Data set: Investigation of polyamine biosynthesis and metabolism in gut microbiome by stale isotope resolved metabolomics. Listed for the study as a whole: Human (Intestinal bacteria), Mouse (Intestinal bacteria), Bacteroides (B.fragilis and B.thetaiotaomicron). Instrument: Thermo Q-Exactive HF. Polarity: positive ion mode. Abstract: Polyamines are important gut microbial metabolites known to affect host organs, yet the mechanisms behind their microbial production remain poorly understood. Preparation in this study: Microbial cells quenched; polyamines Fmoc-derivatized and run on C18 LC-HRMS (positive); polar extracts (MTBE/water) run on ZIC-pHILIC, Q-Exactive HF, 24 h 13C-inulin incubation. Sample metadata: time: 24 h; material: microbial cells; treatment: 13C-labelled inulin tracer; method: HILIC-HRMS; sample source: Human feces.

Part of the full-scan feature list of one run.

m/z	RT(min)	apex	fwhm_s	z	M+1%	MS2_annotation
225.0979	5.73	3.1e6	13	1	14	C9H13N4O3+
74.0607	5.81	3.7e6	3	1	4
80.0501	5.81	2.8e6	2	-	-
119.0899	5.82	6.0e6	1	-	-
129.1023	5.88	9.5e6	9	1	7
130.0863	5.88	4.4e6	19	1	7	C6H12NO2+
102.1281	5.92	1.2e7	2	-	-
102.1281	5.96	1.1e7	1	-	-
205.0971	5.99	3.8e7	14	1	12
188.0705	5.99	1.9e7	13	1	11
130.0499	5.99	3.7e6	4	-	-
102.1281	6.00	1.7e7	6	-	-
130.0499	6.01	3.3e6	3	-	-
72.0815	6.04	4.2e6	7	-	-
102.1281	6.09	1.9e7	2	-	-
72.0815	6.09	7.3e6	1	-	-
80.0501	6.09	3.0e6	11	-	-
102.1281	6.13	1.5e7	2	-	-
130.0499	6.13	3.6e6	5	1	7
148.0603	6.14	2.0e7	73	1	7	glutamic acid, C5H9NO4 [M+H]+
72.0815	6.14	6.5e6	3	-	-
212.0949	6.14	6.5e6	58	1	10	C7H18NO4S+
132.1019	6.14	3.3e6	7	-	-
72.0815	6.17	7.5e6	3	-	-
102.1281	6.21	1.5e7	3	-	-
72.0815	6.21	1.1e7	3	-	-
104.0709	6.21	2.9e6	1	-	-	C4H10NO2+
279.1007	6.24	3.1e6	19	1	16
72.0815	6.24	1.6e7	1	-	-
130.0499	6.26	3.3e6	6	-	-
102.1281	6.27	1.0e7	3	-	-
72.0815	6.27	1.2e7	3	-	-
102.1280	6.29	7.5e6	2	-	-
104.0709	6.30	8.2e6	3	1	12
72.0815	6.31	2.5e7	4	-	-
102.1281	6.31	1.9e7	2	1	7
106.0776	6.31	5.5e6	3	1	4
80.0501	6.31	2.9e6	9	-	-
130.0499	6.33	3.4e6	3	-	-
162.1123	6.33	3.1e6	17	1	8	C7H16NO3+
72.0815	6.35	2.5e7	2	-	-
102.1280	6.35	1.6e7	3	-	-
106.0776	6.35	5.8e6	3	-	-
72.0815	6.39	2.6e7	4	1	4
102.1281	6.39	1.7e7	5	-	-
130.0498	6.39	2.8e6	5	-	-
106.0776	6.40	2.9e6	5	-	-
72.0815	6.42	1.5e7	2	-	-
104.0709	6.42	3.9e6	2	-	-
72.0815	6.48	1.9e7	2	-	-
102.1280	6.48	1.4e7	3	1	6
72.0815	6.53	3.2e7	5	1	4
102.1280	6.53	2.1e7	2	-	-
74.0607	6.53	4.1e6	50	-	-
80.0501	6.53	3.1e6	5	-	-
118.0864	6.53	1.2e8	23	1	6
72.0815	6.53	2.0e7	2	1	6
130.0498	6.53	2.8e6	4	-	-
102.1281	6.57	1.5e7	6	-	-
166.0531	6.61	3.6e6	7	-	-	C5H12NO3S+
72.0815	6.62	2.0e7	9	-	-
102.1281	6.67	1.3e7	4	-	-
130.0862	6.68	1.7e7	16	1	0
130.0499	6.68	2.9e6	11	-	-
70.0659	6.68	2.8e6	4	-	-
70.0659	6.72	3.1e6	3	-	-
102.1281	6.72	1.4e7	2	-	-
70.0658	6.75	5.3e6	2	-	-
102.1281	6.76	1.7e7	2	1	6
117.0742	6.76	4.4e6	2	-	-
70.0659	6.77	4.9e6	1	-	-
102.1281	6.79	1.5e7	2	-	-
152.0566	6.83	1.3e7	8	1	6
70.0659	6.83	1.1e7	3	-	-
116.0708	6.88	2.5e8	8	1	5
70.0659	6.89	1.4e7	6	-	-
70.0659	6.92	1.3e7	1	1	7
70.0658	6.93	2.5e7	2	1	4
160.1331	6.93	2.1e7	8	-	-	C8H18NO2+
74.0607	6.93	4.9e6	3	-	-
116.0663	6.93	4.0e6	1	-	-
146.1174	6.93	3.9e6	15	-	-	C7H16NO2+
80.0501	6.93	3.6e6	5	-	-
102.1280	7.02	2.3e7	2	1	0
80.0501	7.02	2.8e6	7	-	-
70.0659	7.04	1.2e7	2	-	-
70.0658	7.08	2.0e7	3	-	-
189.1232	7.08	3.5e6	17	-	-
116.0708	7.10	4.3e8	10	1	6
70.0658	7.10	1.9e7	4	1	4
279.1006	7.13	4.5e6	10	1	19	C10H19N2O5S+
74.0607	7.14	4.1e6	8	-	-
80.0501	7.14	3.5e6	4	-	-
116.0668	7.14	2.8e6	5	-	-
70.0659	7.16	8.4e6	3	-	-
117.0741	7.17	1.1e7	3	-	-
136.0756	7.20	5.3e6	5	-	-
149.0266	7.20	4.5e6	14	1	5
80.0501	7.20	2.9e6	4	-	-
70.0659	7.21	7.2e6	3	-	-
117.0741	7.24	4.6e6	4	-	-
102.1280	7.26	1.7e7	2	1	8
165.0545	7.27	6.4e6	13	-	-
183.0844	7.27	4.1e6	13	1	4
136.0756	7.29	5.3e6	3	-	-	C8H10NO+
260.1965	7.32	5.7e6	20	-	-	H-Lys-Leu-OH, C12H25N3O3 [M+H]+
182.0811	7.33	4.4e7	13	-	-	C9H12NO3+
102.1281	7.33	2.4e7	3	-	-
136.0756	7.33	4.9e6	3	-	-	C8H10NO+
74.0607	7.33	2.9e6	4	-	-
102.1281	7.40	2.7e7	6	-	-
160.1331	7.43	2.0e8	13	1	0	C8H18NO2+
161.1364	7.43	1.7e7	12	1	4
162.1122	7.43	5.8e6	9	-	-
418.1914	7.43	5.1e6	27	-	-	C15H32NO12+
288.2027	7.44	6.5e6	15	1	14
146.1175	7.48	4.1e7	19	1	7	C7H16NO2+
166.0531	7.48	3.1e7	12	-	-	Methionine sulfoxide, C5H11NO3S [M+H]+
74.0607	7.48	4.8e6	8	-	-
80.0501	7.48	3.6e6	4	-	-
168.1598	7.48	2.9e6	12	-	-
102.1281	7.58	3.2e7	6	-	-
74.0607	7.58	3.7e6	5	-	-
80.0501	7.58	2.9e6	8	-	-
177.1143	7.61	6.6e6	12	1	10
175.1076	7.61	6.5e6	17	1	17
102.1281	7.68	3.6e7	5	-	-
122.0813	7.75	8.8e6	10	1	5
203.1389	7.81	2.9e6	16	1	17
102.1281	7.83	2.5e7	3	-	-
102.1280	7.87	5.0e7	2	1	7
74.0607	7.87	4.3e6	4	-	-
80.0501	7.87	3.2e6	7	-	-
102.1281	8.03	3.8e7	7	-	-
212.0949	8.03	1.5e7	99	-	-	C7H18NO4S+
74.0607	8.03	4.3e6	3	-	-
168.0766	8.03	3.1e6	12	1	7	C7H9N3O2 [M+H]+
102.1281	8.10	3.5e7	7	-	-
102.1281	8.20	2.3e7	5	-	-
74.0607	8.23	4.5e6	7	-	-
246.1810	8.25	6.1e6	16	-	-	C11H24N3O3+
102.1281	8.28	2.3e7	3	-	-
274.1871	8.30	6.2e6	16	-	-	C11H24N5O3+
74.0607	8.30	5.9e6	6	-	-
74.0607	8.35	9.9e6	5	-	-
120.0656	8.40	5.3e7	14	-	-	C4H10NO3+
102.1281	8.40	4.8e7	4	1	0
80.0501	8.40	3.4e6	3	1	6
102.1281	8.51	2.4e7	3	-	-
90.0554	8.51	8.8e6	2	-	-
90.0554	8.57	2.0e7	1	-	-
90.0554	8.60	1.8e7	3	-	-
156.0767	8.62	8.8e7	19	1	7	histidine, C6H9N3O2 [M+H]+
102.1280	8.66	6.4e7	1	-	-
90.0554	8.66	5.7e7	1	1	4
74.0607	8.66	5.2e6	2	-	-
80.0501	8.66	3.8e6	2	-	-
74.0971	8.66	2.8e6	2	1	4
148.0603	8.67	1.0e7	18	-	-	glutamic acid, C5H9NO4 [M+H]+
90.0554	8.71	5.6e7	3	-	-
102.1280	8.79	6.6e7	5	-	-
90.0554	8.79	6.1e7	5	1	5
80.0501	8.79	3.3e6	5	-	-
129.0658	8.81	3.5e6	4	-	-	C5H9N2O2+
130.0498	8.81	3.1e6	2	-	-
102.1280	8.82	6.0e7	3	-	-
90.0554	8.86	3.9e7	4	1	0
130.0499	8.89	3.7e6	5	-	-
219.1360	8.92	2.8e6	18	-	-
129.0659	8.93	4.5e6	3	-	-
129.0659	8.99	3.7e6	2	-	-	C5H9N2O2+
192.0323	8.99	1.4e7	28	1	6	C6H10NO4S+
436.1956	8.99	1.1e7	16	1	26
189.1233	8.99	1.1e7	24	1	20
434.1887	8.99	1.0e7	15	1	24
438.2024	8.99	9.2e6	15	1	23
102.1280	9.00	1.1e8	3	1	7
191.1299	9.00	1.7e7	23	1	8
90.0554	9.00	1.4e7	2	-	-
74.0607	9.00	5.3e6	3	1	3
129.0659	9.00	3.8e6	3	1	6	C5H9N2O2+
80.0501	9.00	3.4e6	4	1	7
102.1281	9.04	8.9e7	5	-	-
130.0499	9.10	3.1e7	8	1	6
102.1281	9.14	6.5e7	3	1	13
102.1281	9.15	1.2e8	1	1	6
147.0763	9.15	7.0e7	15	1	6	Glutamine, C5H10N2O3 [M+H]+
104.0709	9.15	5.3e6	6	-	-	C4H10NO2+
74.0607	9.15	4.9e6	1	-	-
80.0501	9.15	3.4e6	6	-	-
84.0449	9.15	2.9e6	2	-	-
101.0601	9.15	2.8e6	1	-	-
150.0670	9.20	7.5e6	5	-	-
101.0601	9.23	3.1e6	7	-	-
102.1280	9.23	7.6e7	5	-	-
104.0709	9.26	4.3e6	2	-	-	C4H10NO2+
258.1445	9.27	5.3e6	12	-	-	C11H20N3O4+
177.1143	9.27	4.6e6	15	-	-
150.0670	9.28	1.1e7	6	-	-
102.1280	9.29	9.8e7	4	-	-
